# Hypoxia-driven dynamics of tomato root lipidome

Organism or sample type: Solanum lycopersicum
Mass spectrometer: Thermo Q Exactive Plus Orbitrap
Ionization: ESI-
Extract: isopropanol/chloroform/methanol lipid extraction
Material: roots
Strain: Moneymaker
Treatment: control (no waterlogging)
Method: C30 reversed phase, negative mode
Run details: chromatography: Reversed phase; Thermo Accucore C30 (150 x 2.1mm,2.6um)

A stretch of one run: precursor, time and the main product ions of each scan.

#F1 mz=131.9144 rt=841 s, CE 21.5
<mz_values>99.9241 100.9321 105.9589 115.9193</mz_values>
<intensity_values>10 7 1 100</intensity_values>

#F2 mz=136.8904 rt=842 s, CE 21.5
<mz_values>93.0328 93.0440 109.9931 136.8906</mz_values>
<intensity_values>25 8 5 100</intensity_values>

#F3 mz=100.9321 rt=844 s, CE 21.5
<mz_values>84.9375 100.9321</mz_values>
<intensity_values>1 100</intensity_values>

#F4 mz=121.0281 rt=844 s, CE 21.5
<mz_values>50.0940 58.3512 65.1619 70.3180 70.3222 72.7450 80.6581 105.5073 121.0280</mz_values>
<intensity_values>3 3 3 22 7 3 3 3 100</intensity_values>

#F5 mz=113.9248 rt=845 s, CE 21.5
<mz_values>59.0488 68.9942 69.9976 70.0464 75.0758 84.9399 94.8763 97.9300 113.9248</mz_values>
<intensity_values>3 81 79 2 2 2 2 11 100</intensity_values>

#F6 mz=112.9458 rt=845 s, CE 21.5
<mz_values>59.0486 68.9942</mz_values>
<intensity_values>1 100</intensity_values>

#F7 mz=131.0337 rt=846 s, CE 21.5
<mz_values>53.0408 66.9006 85.0642 87.0437 99.9242 113.9248 131.0336</mz_values>
<intensity_values>9 10 15 40 41 100 19</intensity_values>

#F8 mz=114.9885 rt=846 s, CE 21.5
<mz_values>63.9696 68.9943 97.9299 99.9243</mz_values>
<intensity_values>3 38 12 100</intensity_values>

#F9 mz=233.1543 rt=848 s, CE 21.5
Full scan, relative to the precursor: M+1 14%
<mz_values>131.1002 188.9417 208.2209 233.1543</mz_values>
<intensity_values>2 3 2 100</intensity_values>

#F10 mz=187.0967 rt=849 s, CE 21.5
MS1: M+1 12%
<mz_values>99.9239 113.9250 125.0959 143.8974 149.1507 158.8925 159.8928 187.0969</mz_values>
<intensity_values>6 8 49 12 5 15 21 100</intensity_values>

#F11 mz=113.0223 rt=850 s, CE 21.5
<mz_values>59.0488 68.9942 70.2275</mz_values>
<intensity_values>1 100 1</intensity_values>

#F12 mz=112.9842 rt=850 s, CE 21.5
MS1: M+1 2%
<mz_values>68.9942 112.9841</mz_values>
<intensity_values>100 10</intensity_values>

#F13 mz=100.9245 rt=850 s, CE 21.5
<mz_values>58.9056 100.9246</mz_values>
<intensity_values>3 100</intensity_values>

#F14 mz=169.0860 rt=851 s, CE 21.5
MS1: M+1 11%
<mz_values>71.0595 125.0958 151.0220 169.0856</mz_values>
<intensity_values>26 100 6 40</intensity_values>

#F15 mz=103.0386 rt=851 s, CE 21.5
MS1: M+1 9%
<mz_values>57.0331 59.0486 100.9248 103.0388</mz_values>
<intensity_values>100 20 31 26</intensity_values>

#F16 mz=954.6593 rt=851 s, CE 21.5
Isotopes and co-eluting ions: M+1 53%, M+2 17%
<mz_values>136.8747 157.9026 171.9038 260.1036 265.7215 277.2173 279.2328 307.8446 474.2648 620.9969 723.3975 736.4919 756.1795</mz_values>
<intensity_values>2 3 2 3 3 38 50 2 3 3 3 100 3</intensity_values>

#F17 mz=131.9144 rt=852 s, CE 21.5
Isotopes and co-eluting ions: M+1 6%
<mz_values>75.0414 99.9242 100.9319 113.9687 115.9193</mz_values>
<intensity_values>2 12 4 2 100</intensity_values>

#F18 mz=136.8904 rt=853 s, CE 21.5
<mz_values>53.0068 93.0328 93.0443 136.8904</mz_values>
<intensity_values>3 11 5 100</intensity_values>

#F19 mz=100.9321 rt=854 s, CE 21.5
<mz_values>99.9243 100.9245 100.9321 100.9647</mz_values>
<intensity_values>35 35 100 1</intensity_values>

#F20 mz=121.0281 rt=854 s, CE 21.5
<mz_values>54.0241 103.0384 118.8710 121.0281</mz_values>
<intensity_values>3 3 3 100</intensity_values>

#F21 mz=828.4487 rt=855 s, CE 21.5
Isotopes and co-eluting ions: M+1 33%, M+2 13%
<mz_values>92.0524 115.9188 141.9586 219.1505 219.7768 279.2340 641.6923 678.0571 727.3080 768.4023 768.5534 810.4418 828.4482</mz_values>
<intensity_values>5 5 6 9 5 6 5 5 5 25 12 6 100</intensity_values>

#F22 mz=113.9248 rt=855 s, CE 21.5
<mz_values>68.9942 69.9976 97.9298 98.1325 106.1133 113.9248</mz_values>
<intensity_values>94 86 10 3 4 100</intensity_values>

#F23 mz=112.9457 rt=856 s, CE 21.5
<mz_values>59.0487 68.9942</mz_values>
<intensity_values>1 100</intensity_values>

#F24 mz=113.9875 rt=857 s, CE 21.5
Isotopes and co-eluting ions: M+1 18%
<mz_values>68.9942 69.9976 97.9298 113.9876</mz_values>
<intensity_values>100 84 12 18</intensity_values>

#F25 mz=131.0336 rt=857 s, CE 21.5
<mz_values>85.0643 87.0436 99.9241 113.9248 131.0335</mz_values>
<intensity_values>23 75 47 100 36</intensity_values>

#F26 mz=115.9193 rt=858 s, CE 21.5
<mz_values>99.9243 115.9193</mz_values>
<intensity_values>10 100</intensity_values>

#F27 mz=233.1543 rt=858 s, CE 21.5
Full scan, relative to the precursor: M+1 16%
<mz_values>56.0871 77.0383 83.0483 188.9431 233.1542</mz_values>
<intensity_values>2 2 2 3 100</intensity_values>

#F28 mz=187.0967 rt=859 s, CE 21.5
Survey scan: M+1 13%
<mz_values>125.0955 143.8978 158.8912 159.8921 187.0968</mz_values>
<intensity_values>38 9 12 11 100</intensity_values>

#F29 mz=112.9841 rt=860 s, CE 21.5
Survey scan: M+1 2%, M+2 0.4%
<mz_values>59.0488 68.9942 112.9842</mz_values>
<intensity_values>1 100 10</intensity_values>

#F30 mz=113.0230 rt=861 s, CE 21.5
<mz_values>59.0487 68.9942</mz_values>
<intensity_values>1 100</intensity_values>

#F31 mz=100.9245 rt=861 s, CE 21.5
<mz_values>99.9243 100.9030 100.9245 100.9321</mz_values>
<intensity_values>34 1 38 100</intensity_values>

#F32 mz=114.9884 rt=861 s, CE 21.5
<mz_values>68.9942 97.9298 99.9243</mz_values>
<intensity_values>51 9 100</intensity_values>

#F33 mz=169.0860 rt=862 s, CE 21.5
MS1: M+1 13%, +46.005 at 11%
<mz_values>50.5411 52.8203 69.0334 70.5331 125.0958 164.6958 169.0860</mz_values>
<intensity_values>6 6 6 34 100 6 38</intensity_values>

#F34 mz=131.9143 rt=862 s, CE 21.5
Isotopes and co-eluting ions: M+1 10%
<mz_values>51.7565 71.1169 71.1209 76.2011 95.1946 99.9243 100.9322 115.9193</mz_values>
<intensity_values>2 7 5 2 2 12 5 100</intensity_values>

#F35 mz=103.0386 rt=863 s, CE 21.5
<mz_values>57.0331 59.0486 100.9246 103.0386</mz_values>
<intensity_values>100 25 26 37</intensity_values>

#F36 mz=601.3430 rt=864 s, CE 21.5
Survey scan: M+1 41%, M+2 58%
<mz_values>62.9072 208.0623 312.7989 565.3655 571.9809</mz_values>
<intensity_values>2 3 3 100 3</intensity_values>

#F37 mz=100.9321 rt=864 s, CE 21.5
<mz_values>99.9243 100.9245 100.9321 101.0228</mz_values>
<intensity_values>32 34 100 1</intensity_values>

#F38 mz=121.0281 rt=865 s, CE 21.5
<mz_values>70.6170 76.2995 79.1060 90.3236 105.6228 121.0282</mz_values>
<intensity_values>23 4 4 4 4 100</intensity_values>

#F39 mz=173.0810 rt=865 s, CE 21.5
<mz_values>59.0122 99.9242 111.0800 115.9195 116.9272 173.0810</mz_values>
<intensity_values>14 19 43 26 25 100</intensity_values>

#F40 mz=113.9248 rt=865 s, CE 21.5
<mz_values>57.0330 65.9212 68.9942 69.9976 97.9299 103.8856 113.9248</mz_values>
<intensity_values>3 2 100 87 9 2 88</intensity_values>

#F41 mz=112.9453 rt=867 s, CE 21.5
<mz_values>59.0487 68.9942</mz_values>
<intensity_values>1 100</intensity_values>

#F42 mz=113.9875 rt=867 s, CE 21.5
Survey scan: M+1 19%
<mz_values>53.0253 59.0487 68.9942 69.9976 87.9261 97.9297 107.1230 113.9876</mz_values>
<intensity_values>2 3 100 84 2 8 2 23</intensity_values>

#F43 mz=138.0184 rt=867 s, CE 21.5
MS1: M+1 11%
<mz_values>71.1144 71.1157 71.1198 92.4942 96.0760 108.0202 138.0183</mz_values>
<intensity_values>7 8 14 4 5 9 100</intensity_values>

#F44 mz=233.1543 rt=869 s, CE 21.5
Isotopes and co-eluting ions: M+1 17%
<mz_values>70.3546 70.7346 90.8519 102.1568 107.7043 216.1719 233.1543</mz_values>
<intensity_values>14 2 2 2 2 2 100</intensity_values>

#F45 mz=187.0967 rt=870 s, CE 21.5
<mz_values>125.0958 142.8973 143.8976 158.8919 159.8926 187.0967</mz_values>
<intensity_values>49 9 9 12 13 100</intensity_values>

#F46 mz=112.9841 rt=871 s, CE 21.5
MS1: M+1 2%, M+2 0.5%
<mz_values>68.9942 70.4988 112.9842</mz_values>
<intensity_values>100 1 9</intensity_values>

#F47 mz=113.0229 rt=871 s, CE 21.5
<mz_values>59.0487 68.9942</mz_values>
<intensity_values>1 100</intensity_values>

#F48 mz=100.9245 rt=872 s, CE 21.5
<mz_values>96.8745 100.9245</mz_values>
<intensity_values>3 100</intensity_values>

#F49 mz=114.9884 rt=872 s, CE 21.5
<mz_values>51.0288 68.9942 71.0484 97.9296 99.9242 114.9884</mz_values>
<intensity_values>5 70 5 10 100 9</intensity_values>

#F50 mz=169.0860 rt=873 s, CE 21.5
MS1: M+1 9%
<mz_values>71.0486 95.8699 125.0959 126.0994 169.0865</mz_values>
<intensity_values>9 6 100 8 38</intensity_values>

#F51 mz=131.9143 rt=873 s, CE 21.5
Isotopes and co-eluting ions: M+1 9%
<mz_values>71.1161 71.1203 82.6350 96.2757 96.8479 99.9244 100.9325 106.1803 110.3904 115.9193 123.4099</mz_values>
<intensity_values>8 7 3 3 2 11 4 3 2 100 3</intensity_values>

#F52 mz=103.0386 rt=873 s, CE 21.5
<mz_values>57.0331 59.0486 86.9544 100.9244 103.0385</mz_values>
<intensity_values>100 18 12 30 29</intensity_values>

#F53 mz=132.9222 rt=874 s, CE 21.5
<mz_values>68.9158 100.9319 115.9193 116.9198 132.9220</mz_values>
<intensity_values>23 5 100 4 17</intensity_values>

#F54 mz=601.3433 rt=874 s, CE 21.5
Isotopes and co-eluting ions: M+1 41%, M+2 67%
<mz_values>97.9627 296.1994 466.2446 537.3375 565.3663 565.4587</mz_values>
<intensity_values>3 3 3 4 100 3</intensity_values>

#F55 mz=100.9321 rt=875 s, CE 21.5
<mz_values>99.9243 100.8969 100.9028 100.9245 100.9321 101.0233</mz_values>
<intensity_values>35 1 2 36 100 1</intensity_values>

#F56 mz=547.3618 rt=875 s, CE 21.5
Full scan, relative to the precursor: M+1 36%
<mz_values>68.9941 107.0714 112.9842 241.2952 273.8658</mz_values>
<intensity_values>12 3 100 4 3</intensity_values>

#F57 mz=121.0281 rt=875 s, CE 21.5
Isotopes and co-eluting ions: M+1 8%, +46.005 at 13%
<mz_values>53.3809 54.6544 59.1353 63.6218 71.1174 71.1212 94.0280 102.8284 110.7513 117.1618 121.0280</mz_values>
<intensity_values>4 4 4 3 15 6 6 4 4 4 100</intensity_values>

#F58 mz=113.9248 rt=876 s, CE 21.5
<mz_values>52.9634 59.0486 68.9942 69.9976 97.9298 113.9248</mz_values>
<intensity_values>2 3 100 94 7 85</intensity_values>

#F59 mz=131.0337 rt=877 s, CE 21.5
<mz_values>85.0643 87.0437 99.9243 113.9249 131.0336</mz_values>
<intensity_values>23 46 68 100 24</intensity_values>

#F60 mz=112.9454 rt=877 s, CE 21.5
<mz_values>59.0486 68.9942 69.9307</mz_values>
<intensity_values>1 100 2</intensity_values>
